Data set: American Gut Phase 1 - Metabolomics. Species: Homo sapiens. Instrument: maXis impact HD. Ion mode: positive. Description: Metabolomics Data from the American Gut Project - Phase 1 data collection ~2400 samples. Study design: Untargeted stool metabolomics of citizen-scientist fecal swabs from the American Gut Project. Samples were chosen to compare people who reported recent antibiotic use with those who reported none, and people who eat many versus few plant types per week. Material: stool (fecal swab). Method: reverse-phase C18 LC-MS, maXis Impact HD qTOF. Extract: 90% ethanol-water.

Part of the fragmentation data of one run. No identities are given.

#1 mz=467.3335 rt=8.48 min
# BIG PEAKS, 30-100%
467.337
# SMALL PEAKS, 0-10%
459.031 255.244 227.198 201.070 195.119 155.123 154.119 139.133 133.095

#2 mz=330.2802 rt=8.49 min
# BIG PEAKS, 30-100%
330.280
# MID-SIZE PEAKS, 10-30%
315.251
# SMALL PEAKS, 0-10%
311.075 300.242 294.315 283.144 212.875 171.118 151.144 123.118

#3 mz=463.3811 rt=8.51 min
# BIG PEAKS, 30-100%
312.298 311.295
# MID-SIZE PEAKS, 10-30%
227.202 212.904 205.105 188.122 179.971 178.128 159.115 139.074

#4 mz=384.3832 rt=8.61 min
# BIG PEAKS, 30-100%
384.388
# MID-SIZE PEAKS, 10-30%
338.344
# SMALL PEAKS, 0-10%
367.364 303.297 254.244 207.179 186.131 109.065 88.048 81.069

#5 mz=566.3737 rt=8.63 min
# BIG PEAKS, 30-100%
566.374 227.201
# MID-SIZE PEAKS, 10-30%
564.404 282.277
# SMALL PEAKS, 0-10%
563.880 311.307 310.313 283.259 228.204 175.133

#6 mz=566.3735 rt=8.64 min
# BIG PEAKS, 30-100%
566.373
# MID-SIZE PEAKS, 10-30%
310.302 227.202
# SMALL PEAKS, 0-10%
563.379 344.098 328.343 255.231 228.200 183.180 117.090

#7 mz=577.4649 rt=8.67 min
# BIG PEAKS, 30-100%
339.325
# MID-SIZE PEAKS, 10-30%
559.474 340.329 227.203 199.167
# SMALL PEAKS, 0-10%
575.381 352.252 334.241 117.089 86.058

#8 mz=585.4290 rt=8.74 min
# BIG PEAKS, 30-100%
585.433
# MID-SIZE PEAKS, 10-30%
583.418 558.020 117.089 117.054
# SMALL PEAKS, 0-10%
582.363 564.498 366.274 307.952 193.114

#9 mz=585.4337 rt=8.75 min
# BIG PEAKS, 30-100%
585.431
# MID-SIZE PEAKS, 10-30%
558.019 117.089
# SMALL PEAKS, 0-10%
583.405 559.029 475.996 233.171 175.131 146.095 87.043

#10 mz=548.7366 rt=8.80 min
# BIG PEAKS, 30-100%
255.232 233.175 175.133 117.092
# MID-SIZE PEAKS, 10-30%
256.237 227.201 204.153 171.135 146.113 115.073

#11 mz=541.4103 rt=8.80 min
# BIG PEAKS, 30-100%
541.405 539.474 538.464 142.027
# MID-SIZE PEAKS, 10-30%
539.408 539.363 244.174 230.148 171.141 87.044

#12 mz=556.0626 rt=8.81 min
# BIG PEAKS, 30-100%
554.412 553.408
# MID-SIZE PEAKS, 10-30%
233.173 186.124 175.134 117.091
# SMALL PEAKS, 0-10%
291.217 227.205 215.143 81.032

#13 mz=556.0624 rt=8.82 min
# BIG PEAKS, 30-100%
554.414 553.405 227.203 215.146 186.123 117.090
# MID-SIZE PEAKS, 10-30%
302.214 233.172 175.135 157.103

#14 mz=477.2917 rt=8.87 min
# BIG PEAKS, 30-100%
98.984
# MID-SIZE PEAKS, 10-30%
435.364 267.175
# SMALL PEAKS, 0-10%
436.363 421.225 365.172 309.103 283.283 113.131 98.953

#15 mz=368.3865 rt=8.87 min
# BIG PEAKS, 30-100%
368.387
# MID-SIZE PEAKS, 10-30%
183.189 127.082 123.120
# SMALL PEAKS, 0-10%
285.004 256.262 239.090 200.199 184.169 166.162

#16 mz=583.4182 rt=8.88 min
# BIG PEAKS, 30-100%
583.418
# MID-SIZE PEAKS, 10-30%
568.537 558.019 294.249 283.263 233.185 171.136 117.088 101.058
# SMALL PEAKS, 0-10%
404.152

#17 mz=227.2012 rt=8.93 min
# BIG PEAKS, 30-100%
227.202
# MID-SIZE PEAKS, 10-30%
210.148
# SMALL PEAKS, 0-10%
202.974 198.181 184.205 169.113 167.178 151.150 97.100

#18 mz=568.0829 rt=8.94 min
# BIG PEAKS, 30-100%
565.562 310.311 283.281 282.280 233.176 175.132 117.092
# MID-SIZE PEAKS, 10-30%
566.568 309.331 227.198

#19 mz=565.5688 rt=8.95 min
# BIG PEAKS, 30-100%
565.570 310.311 282.278 175.133 117.090
# MID-SIZE PEAKS, 10-30%
299.307 233.175 146.110 115.076 87.046

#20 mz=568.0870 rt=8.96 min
# BIG PEAKS, 30-100%
565.565 310.311 282.280 281.292 175.133 117.090
# MID-SIZE PEAKS, 10-30%
566.565 311.313 299.303 233.176

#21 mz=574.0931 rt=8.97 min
# BIG PEAKS, 30-100%
559.470 244.164 175.133 117.089
# MID-SIZE PEAKS, 10-30%
571.414 352.248 291.219 215.149 186.124 173.115

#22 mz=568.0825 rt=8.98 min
# BIG PEAKS, 30-100%
565.567 311.309 310.313 282.278 233.175 175.134 117.092
# MID-SIZE PEAKS, 10-30%
566.567 299.308 146.112

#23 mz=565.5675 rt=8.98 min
# BIG PEAKS, 30-100%
565.571 311.311 310.312 282.278 117.090
# MID-SIZE PEAKS, 10-30%
327.334 309.324 299.310 262.254 175.132

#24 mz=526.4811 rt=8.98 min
# BIG PEAKS, 30-100%
508.476 236.238
# MID-SIZE PEAKS, 10-30%
509.477 490.468 254.250 237.246 224.238
# SMALL PEAKS, 0-10%
510.476 491.466 227.204

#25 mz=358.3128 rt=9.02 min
# BIG PEAKS, 30-100%
358.313
# MID-SIZE PEAKS, 10-30%
321.004
# SMALL PEAKS, 0-10%
356.276 356.246 328.261 311.170 245.176 211.041 120.088 91.051

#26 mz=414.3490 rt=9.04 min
# BIG PEAKS, 30-100%
414.350 151.077
# MID-SIZE PEAKS, 10-30%
412.379 239.181 191.112 151.153 150.068 147.115 123.079 81.069

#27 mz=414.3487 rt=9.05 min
# BIG PEAKS, 30-100%
414.351 151.076
# MID-SIZE PEAKS, 10-30%
191.105 152.082 123.080
# SMALL PEAKS, 0-10%
252.236 189.166 165.097 150.066 119.087

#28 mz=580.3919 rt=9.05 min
# BIG PEAKS, 30-100%
580.385 282.281
# MID-SIZE PEAKS, 10-30%
577.477 559.479 342.209 324.289 310.320 255.230 117.089 81.029

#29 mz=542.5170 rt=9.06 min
# BIG PEAKS, 30-100%
542.517 524.508 270.280 252.271
# MID-SIZE PEAKS, 10-30%
540.537 539.460 525.500 506.496 256.261 146.096

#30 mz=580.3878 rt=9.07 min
# BIG PEAKS, 30-100%
580.388 117.088
# MID-SIZE PEAKS, 10-30%
577.379 353.267 334.238 310.309 273.184 255.228 227.202 186.125

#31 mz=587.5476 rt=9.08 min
# BIG PEAKS, 30-100%
587.555
# MID-SIZE PEAKS, 10-30%
585.068 558.017 475.188 204.152 175.133 117.090
# SMALL PEAKS, 0-10%
585.457 584.400 311.290

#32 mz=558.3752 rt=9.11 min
# BIG PEAKS, 30-100%
558.376
# MID-SIZE PEAKS, 10-30%
515.321 255.231 251.196 227.203 147.049 125.131 87.044
# SMALL PEAKS, 0-10%
304.234 124.087

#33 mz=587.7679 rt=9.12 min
# BIG PEAKS, 30-100%
586.046 558.021 233.176 175.133 117.089
# MID-SIZE PEAKS, 10-30%
585.408 366.268 326.271 146.109 76.036

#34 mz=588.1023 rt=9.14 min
# BIG PEAKS, 30-100%
586.044 558.018 175.134 117.091
# MID-SIZE PEAKS, 10-30%
573.476 352.249 334.241 291.217 234.180 233.174

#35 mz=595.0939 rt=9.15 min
# BIG PEAKS, 30-100%
310.312 233.177 215.149 175.134 117.091 81.031
# MID-SIZE PEAKS, 10-30%
573.491 186.123 157.102 137.109

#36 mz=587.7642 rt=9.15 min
# BIG PEAKS, 30-100%
586.040 558.025 233.178 175.131 117.090
# MID-SIZE PEAKS, 10-30%
348.261 334.236 291.212 146.110 115.076

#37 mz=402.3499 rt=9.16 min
# BIG PEAKS, 30-100%
402.349 137.059
# MID-SIZE PEAKS, 10-30%
400.277 177.093 138.061
# SMALL PEAKS, 0-10%
400.242 251.124 176.104 151.074 79.057

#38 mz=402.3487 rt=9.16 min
# BIG PEAKS, 30-100%
402.349
# MID-SIZE PEAKS, 10-30%
177.092 137.060
# SMALL PEAKS, 0-10%
178.093 163.074 150.068 138.067 136.051 124.053 123.042

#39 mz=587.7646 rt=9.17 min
# BIG PEAKS, 30-100%
586.044 585.473 584.457 291.214 233.174 175.135 117.090 87.044
# MID-SIZE PEAKS, 10-30%
558.021 334.237

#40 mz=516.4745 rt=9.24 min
# BIG PEAKS, 30-100%
516.479 432.363 431.367 399.177 278.246 260.234 218.201 131.071 98.985 84.041

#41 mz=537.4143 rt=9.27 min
# BIG PEAKS, 30-100%
537.413
# MID-SIZE PEAKS, 10-30%
312.255 282.280
# SMALL PEAKS, 0-10%
522.485 330.271 298.236 283.285 252.273 250.265 237.223

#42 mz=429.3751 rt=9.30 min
# BIG PEAKS, 30-100%
429.374 427.300 165.092
# MID-SIZE PEAKS, 10-30%
427.357 219.139 205.120 167.074 163.120 151.078 149.099

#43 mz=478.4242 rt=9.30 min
# BIG PEAKS, 30-100%
208.134 98.984
# MID-SIZE PEAKS, 10-30%
478.429 267.174
# SMALL PEAKS, 0-10%
436.363 435.364 421.299 209.140 137.091 116.994

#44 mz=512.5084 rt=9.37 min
# BIG PEAKS, 30-100%
512.503 494.497 270.275 254.246 236.236 227.200
# MID-SIZE PEAKS, 10-30%
509.267 492.477 467.365 252.271

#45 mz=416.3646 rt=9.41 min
# BIG PEAKS, 30-100%
416.366 151.075
# MID-SIZE PEAKS, 10-30%
191.107 177.091 150.067
# SMALL PEAKS, 0-10%
414.306 205.121 176.083 152.079 135.081

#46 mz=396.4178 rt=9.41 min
# BIG PEAKS, 30-100%
396.420
# SMALL PEAKS, 0-10%
261.258 215.158 185.127 172.169 157.099 137.095 125.138 87.043 81.069

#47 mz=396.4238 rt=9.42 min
# BIG PEAKS, 30-100%
396.421
# MID-SIZE PEAKS, 10-30%
144.138
# SMALL PEAKS, 0-10%
284.293 266.175 260.127 187.143 163.109 121.099 105.036 95.082

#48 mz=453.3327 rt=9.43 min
# BIG PEAKS, 30-100%
453.336 187.035
# MID-SIZE PEAKS, 10-30%
188.040
# SMALL PEAKS, 0-10%
436.453 435.360 407.221 391.314 336.787 267.172 139.125

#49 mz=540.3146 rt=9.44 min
# BIG PEAKS, 30-100%
538.465 537.533 482.277 481.278 283.282 282.280 251.003 87.045
# MID-SIZE PEAKS, 10-30%
538.544 464.267

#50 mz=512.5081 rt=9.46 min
# BIG PEAKS, 30-100%
512.501 494.494 242.254
# MID-SIZE PEAKS, 10-30%
495.495 271.299 236.237 227.202 226.257 213.161 98.984

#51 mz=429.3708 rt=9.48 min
# BIG PEAKS, 30-100%
429.373 165.092
# MID-SIZE PEAKS, 10-30%
427.299 191.107 166.088
# SMALL PEAKS, 0-10%
219.142 215.141 205.126 167.071 151.072

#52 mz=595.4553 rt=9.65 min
# BIG PEAKS, 30-100%
595.456 592.525
# MID-SIZE PEAKS, 10-30%
593.531 336.248
# SMALL PEAKS, 0-10%
562.416 309.287 260.248 195.136 135.103 123.116

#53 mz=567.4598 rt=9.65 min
# BIG PEAKS, 30-100%
567.458 552.539 534.523 284.296
# MID-SIZE PEAKS, 10-30%
565.565 553.540 299.308 298.310 268.265 266.284

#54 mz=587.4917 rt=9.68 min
# BIG PEAKS, 30-100%
283.263 255.232 227.201
# MID-SIZE PEAKS, 10-30%
558.017 256.234 228.202 199.166 171.138
# SMALL PEAKS, 0-10%
585.384 584.554

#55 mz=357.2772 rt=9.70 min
# BIG PEAKS, 30-100%
355.244 304.055 268.296 253.254 235.171 202.177 189.160 173.130 161.127 135.119

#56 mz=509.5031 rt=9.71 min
# BIG PEAKS, 30-100%
509.507 282.279 254.249
# MID-SIZE PEAKS, 10-30%
310.315 299.310 281.296 271.271 255.252 253.262 226.217

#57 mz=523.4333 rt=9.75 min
# BIG PEAKS, 30-100%
523.432 509.503 508.507 507.514 256.265
# MID-SIZE PEAKS, 10-30%
284.298 283.281 270.284 266.285 227.200

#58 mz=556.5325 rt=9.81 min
# BIG PEAKS, 30-100%
556.530 554.433 554.393 553.359 538.510 266.287 203.125
# MID-SIZE PEAKS, 10-30%
553.500 539.537 85.101

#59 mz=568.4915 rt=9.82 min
# BIG PEAKS, 30-100%
344.281 326.269 251.238
# MID-SIZE PEAKS, 10-30%
568.490 327.272 76.039
# SMALL PEAKS, 0-10%
566.562 565.572 310.313 282.279

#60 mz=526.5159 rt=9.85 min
# BIG PEAKS, 30-100%
526.516 509.506 508.508
# MID-SIZE PEAKS, 10-30%
524.348 490.492 284.290 270.278 266.287 256.265 190.897

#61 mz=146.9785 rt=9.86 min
# BIG PEAKS, 30-100%
146.981 123.964
# MID-SIZE PEAKS, 10-30%
133.964

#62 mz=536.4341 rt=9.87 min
# BIG PEAKS, 30-100%
520.509 282.280 264.269
# MID-SIZE PEAKS, 10-30%
536.430 521.510 502.499 265.269 252.272 236.235 224.237

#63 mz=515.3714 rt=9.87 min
# BIG PEAKS, 30-100%
513.508 513.346 512.391 429.378 379.181 311.302 288.197 245.224 99.082 98.985

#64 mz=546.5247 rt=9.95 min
# BIG PEAKS, 30-100%
546.529 236.239
# MID-SIZE PEAKS, 10-30%
544.378 264.266 255.246 237.240 224.238
# SMALL PEAKS, 0-10%
528.506 254.233 238.244

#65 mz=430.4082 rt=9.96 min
# BIG PEAKS, 30-100%
430.404
# MID-SIZE PEAKS, 10-30%
428.310 397.382 147.123 121.105
# SMALL PEAKS, 0-10%
281.146 192.142 192.114 111.120 98.986

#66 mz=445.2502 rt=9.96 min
# BIG PEAKS, 30-100%
443.325 443.298 361.274
# MID-SIZE PEAKS, 10-30%
376.961 359.034 307.295 295.193 187.039 140.074 97.100

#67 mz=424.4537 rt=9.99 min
# BIG PEAKS, 30-100%
424.453
# SMALL PEAKS, 0-10%
422.351 407.358 227.200 210.119 201.072 193.966 186.163 172.166 130.119

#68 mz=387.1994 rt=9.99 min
# BIG PEAKS, 30-100%
387.198
# MID-SIZE PEAKS, 10-30%
385.259
# SMALL PEAKS, 0-10%
344.992 342.195 342.156 339.345 221.140 195.118 131.053 125.059

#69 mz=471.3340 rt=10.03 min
# BIG PEAKS, 30-100%
471.328
# SMALL PEAKS, 0-10%
469.424 469.278 468.382 453.314 437.324 421.289 397.256 203.131 160.114

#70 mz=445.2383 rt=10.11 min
# BIG PEAKS, 30-100%
445.241
# MID-SIZE PEAKS, 10-30%
443.340 443.297
# SMALL PEAKS, 0-10%
400.250 399.228 263.012 189.115 154.057 135.120 120.088

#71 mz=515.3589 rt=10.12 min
# BIG PEAKS, 30-100%
515.352
# SMALL PEAKS, 0-10%
513.451 512.486 470.312 436.371 393.151 284.261 265.279 101.068 84.040

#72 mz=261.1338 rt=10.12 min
# BIG PEAKS, 30-100%
193.042

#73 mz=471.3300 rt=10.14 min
# BIG PEAKS, 30-100%
471.329
# MID-SIZE PEAKS, 10-30%
468.358
# SMALL PEAKS, 0-10%
468.421 307.116 273.243 203.179 187.036 139.100 121.098 102.131

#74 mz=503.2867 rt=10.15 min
# BIG PEAKS, 30-100%
503.281
# MID-SIZE PEAKS, 10-30%
501.340 457.277
# SMALL PEAKS, 0-10%
501.389 458.278 354.955 337.172 212.135 190.098 97.100

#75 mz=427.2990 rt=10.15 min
# BIG PEAKS, 30-100%
427.300
# MID-SIZE PEAKS, 10-30%
315.120
# SMALL PEAKS, 0-10%
425.453 425.331 425.292 385.149 335.033 289.215 207.248 179.131

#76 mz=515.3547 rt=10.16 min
# BIG PEAKS, 30-100%
515.359
# SMALL PEAKS, 0-10%
513.384 469.304 456.204 329.208 234.159 171.143 137.058 106.956 98.973

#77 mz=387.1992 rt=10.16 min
# BIG PEAKS, 30-100%
387.198
# MID-SIZE PEAKS, 10-30%
385.295 385.259 341.191
# SMALL PEAKS, 0-10%
342.199 207.210 178.170 135.118 125.130 109.101

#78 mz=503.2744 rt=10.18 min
# BIG PEAKS, 30-100%
503.281
# MID-SIZE PEAKS, 10-30%
501.386 457.278
# SMALL PEAKS, 0-10%
501.517 501.287 500.368 486.402 483.422 443.118 130.149

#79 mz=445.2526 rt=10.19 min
# BIG PEAKS, 30-100%
443.319 399.237 209.011
# MID-SIZE PEAKS, 10-30%
437.985 415.228 401.233 400.244 312.278 295.194

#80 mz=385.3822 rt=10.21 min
# BIG PEAKS, 30-100%
383.285 284.709 174.050 151.148 125.138
# MID-SIZE PEAKS, 10-30%
357.281 333.179 227.106 202.000 149.131

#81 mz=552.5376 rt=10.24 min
# BIG PEAKS, 30-100%
534.526 236.239
# MID-SIZE PEAKS, 10-30%
282.275 264.269 254.248 251.258 250.254 238.248 237.244 89.058

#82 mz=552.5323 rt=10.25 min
# BIG PEAKS, 30-100%
535.531 534.531 264.269 250.256 236.237
# MID-SIZE PEAKS, 10-30%
550.649 536.540 278.287 254.243 224.240

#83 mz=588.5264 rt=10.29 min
# BIG PEAKS, 30-100%
573.550 542.465 519.305 285.263 284.263 283.259 255.236 228.152 227.202 129.889

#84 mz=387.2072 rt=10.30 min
# BIG PEAKS, 30-100%
385.257 341.196
# MID-SIZE PEAKS, 10-30%
385.210 371.233 339.346

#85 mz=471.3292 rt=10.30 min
# BIG PEAKS, 30-100%
471.331
# SMALL PEAKS, 0-10%
469.440 451.393 423.339 383.155 374.187 356.100 177.101 153.070 89.059

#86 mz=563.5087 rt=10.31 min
# BIG PEAKS, 30-100%
561.322
# MID-SIZE PEAKS, 10-30%
561.387 560.377
# SMALL PEAKS, 0-10%
527.489 515.317 282.229 263.232 256.262 247.244 207.179

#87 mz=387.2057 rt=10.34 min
# BIG PEAKS, 30-100%
385.251 385.205
# MID-SIZE PEAKS, 10-30%
385.353 385.070 359.204 343.194 342.208 341.197 300.118 255.129

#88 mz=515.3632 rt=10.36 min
# BIG PEAKS, 30-100%
515.358
# MID-SIZE PEAKS, 10-30%
513.328 465.212 458.550 414.172 98.987
# SMALL PEAKS, 0-10%
470.341 469.309 428.356 307.091

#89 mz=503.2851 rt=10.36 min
# BIG PEAKS, 30-100%
503.282
# MID-SIZE PEAKS, 10-30%
501.354
# SMALL PEAKS, 0-10%
501.451 501.290 501.185 478.032 457.294 347.298 327.149 119.083

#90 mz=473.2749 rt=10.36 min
# BIG PEAKS, 30-100%
471.330
# SMALL PEAKS, 0-10%
471.412 431.286 431.192 428.286 385.214 256.259 231.216 178.981 98.986

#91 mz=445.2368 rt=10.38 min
# BIG PEAKS, 30-100%
445.240 443.331
# MID-SIZE PEAKS, 10-30%
399.232
# SMALL PEAKS, 0-10%
389.710 389.069 352.684 187.041 179.087 161.091 130.120

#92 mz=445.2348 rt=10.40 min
# BIG PEAKS, 30-100%
445.240
# MID-SIZE PEAKS, 10-30%
443.330 443.293
# SMALL PEAKS, 0-10%
442.404 399.235 371.146 341.198 221.146 165.093 163.142

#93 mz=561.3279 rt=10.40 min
# BIG PEAKS, 30-100%
561.323 559.517 559.381
# MID-SIZE PEAKS, 10-30%
559.470 515.323
# SMALL PEAKS, 0-10%
558.804 457.277 310.310 264.233 185.149

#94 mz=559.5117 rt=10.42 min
# BIG PEAKS, 30-100%
559.517
# MID-SIZE PEAKS, 10-30%
556.382 525.338 516.323 515.306
# SMALL PEAKS, 0-10%
457.272 421.235 345.009 145.101 85.104

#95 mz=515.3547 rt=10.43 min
# BIG PEAKS, 30-100%
515.359
# SMALL PEAKS, 0-10%
513.355 512.376 511.625 494.336 470.314 368.381 312.963 301.139 191.078

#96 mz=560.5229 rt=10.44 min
# BIG PEAKS, 30-100%
560.522
# MID-SIZE PEAKS, 10-30%
558.350 557.398 473.268
# SMALL PEAKS, 0-10%
558.981 515.328 386.221 353.719 276.260 87.042

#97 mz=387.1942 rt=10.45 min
# BIG PEAKS, 30-100%
387.199
# MID-SIZE PEAKS, 10-30%
385.296 341.197
# SMALL PEAKS, 0-10%
385.260 372.223 353.165 320.226

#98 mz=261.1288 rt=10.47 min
# BIG PEAKS, 30-100%
261.128
# SMALL PEAKS, 0-10%
251.915 243.877 241.886 233.898 215.892

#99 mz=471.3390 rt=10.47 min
# BIG PEAKS, 30-100%
469.458 469.266 469.199 468.433 398.378 347.102 262.918 249.195 169.136 84.082
